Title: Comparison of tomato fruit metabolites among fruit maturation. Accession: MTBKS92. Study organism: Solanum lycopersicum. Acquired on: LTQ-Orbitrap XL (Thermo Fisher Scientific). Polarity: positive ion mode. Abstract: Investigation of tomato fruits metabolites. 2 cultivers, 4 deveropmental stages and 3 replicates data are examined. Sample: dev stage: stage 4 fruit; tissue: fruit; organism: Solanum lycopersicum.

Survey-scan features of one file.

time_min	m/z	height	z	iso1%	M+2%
20.73	141.235	1.3e6	-	-	-
20.73	976.511	9.9e5	1	49	18
20.73	1108.554	7.3e5	1	53	19
20.73	436.856	3.8e5	-	-	-
20.73	865.379	3.2e5	1	38	-
20.75	814.458	3.3e7	1	45	13
20.75	644.320	2.6e7	2	66	-
20.75	652.405	6.4e6	1	38	7
20.75	141.290	2.2e6	-	-	-
20.75	554.780	1.3e6	1	18	-
20.75	635.807	1.1e6	2	73	-
20.75	847.407	9.5e5	3	141	-
20.75	569.786	5.2e5	2	52	-
20.75	488.759	5.0e5	2	53	-
20.75	141.346	4.6e5	-	-	-
20.75	473.754	4.0e5	1	23	-
20.75	1279.121	3.6e5	-	-	-
20.75	259.081	3.3e5	-	-	-
20.78	817.467	8.1e5	1	14	-
20.78	677.783	3.6e5	-	-	-
20.80	576.389	3.4e5	1	37	-
20.82	1050.548	6.1e5	1	53	15
20.85	916.490	5.9e5	1	52	16
20.85	127.039	4.7e5	-	-	-
20.85	657.789	4.4e5	2	50	-
20.87	662.765	6.3e5	2	57	-
20.87	662.262	4.4e5	-	-	-
20.87	646.798	3.5e5	1	27	-
20.99	517.134	3.2e6	1	27	4
20.99	499.123	1.2e6	1	28	3
20.99	902.384	9.0e5	2	90	-
21.03	534.291	1.2e6	2	58	-
21.14	651.310	4.4e5	2	66	-
21.14	828.438	3.2e5	1	51	12
21.17	629.315	4.7e5	2	63	-
21.17	457.207	3.1e5	1	20	-
21.22	653.325	5.3e5	2	69	-
21.25	841.350	9.3e5	1	44	10
21.41	102.168	8.0e5	-	-	-
21.43	102.056	2.0e6	-	-	-
21.45	102.279	3.9e5	-	-	-
21.50	918.542	3.9e5	1	49	-
21.52	102.056	3.6e6	-	-	-
21.54	918.505	5.8e7	1	50	16
21.54	102.168	2.0e6	-	-	-
21.54	145.050	7.3e5	-	-	-
21.54	102.279	6.1e5	-	-	-
21.56	594.400	1.6e7	1	36	7
21.56	432.347	4.0e6	1	31	4
21.56	325.113	2.8e6	1	12	2
21.56	756.453	2.2e6	1	40	9
21.56	102.168	1.8e6	-	-	-
21.56	163.060	1.1e6	1	7	-
21.56	683.182	4.9e5	1	36	8
21.58	468.270	3.3e6	2	50	-
21.58	378.730	3.5e5	2	45	-
21.60	102.168	1.5e6	-	-	-
21.62	102.056	3.6e6	-	-	-
21.62	918.459	3.2e5	-	-	-
21.64	102.168	1.7e6	-	-	-
21.64	896.464	3.5e5	1	61	17
21.68	457.207	5.5e5	1	26	-
21.74	102.056	1.0e6	-	-	-
21.76	610.395	1.9e6	1	34	7
21.76	542.288	1.6e6	2	54	-
21.76	457.155	4.8e5	1	17	-
21.76	448.342	4.0e5	1	30	-
21.79	295.102	4.7e5	1	13	-
21.81	658.336	3.3e5	2	65	-
21.83	889.240	6.1e5	1	42	11
21.86	273.076	1.4e6	1	15	1
21.86	435.128	8.9e5	1	22	2
21.99	102.091	5.9e5	-	-	-
22.08	888.495	6.2e5	1	52	12
22.14	629.315	3.5e5	2	64	-
22.20	102.091	6.5e5	-	-	-
22.35	521.129	1.1e6	1	26	4
22.35	679.297	5.9e5	1	36	7
22.50	435.128	9.1e5	1	24	2
22.58	652.406	3.5e6	1	38	7
22.58	563.294	2.5e6	2	59	-
22.58	1108.553	1.5e6	1	59	19
22.58	295.102	1.1e6	1	11	1
22.58	457.155	8.0e5	1	20	-
22.58	490.353	6.1e5	1	27	3
22.60	666.385	1.4e6	1	38	8
22.60	570.283	9.2e5	2	56	-
22.60	325.113	5.0e5	1	13	-
22.60	1122.533	3.7e5	1	63	20
22.65	900.495	1.7e6	1	55	14
22.77	102.091	5.4e5	-	-	-
22.77	145.050	3.7e5	-	-	-
22.80	127.039	3.2e5	-	-	-
22.83	951.479	1.4e6	1	49	15
22.83	968.506	4.0e5	1	45	16
22.86	102.091	5.7e5	-	-	-
22.90	578.405	9.0e5	1	36	6
22.90	526.293	6.7e5	2	54	-
23.07	679.297	4.9e6	1	38	8
23.24	555.296	1.1e6	2	54	-
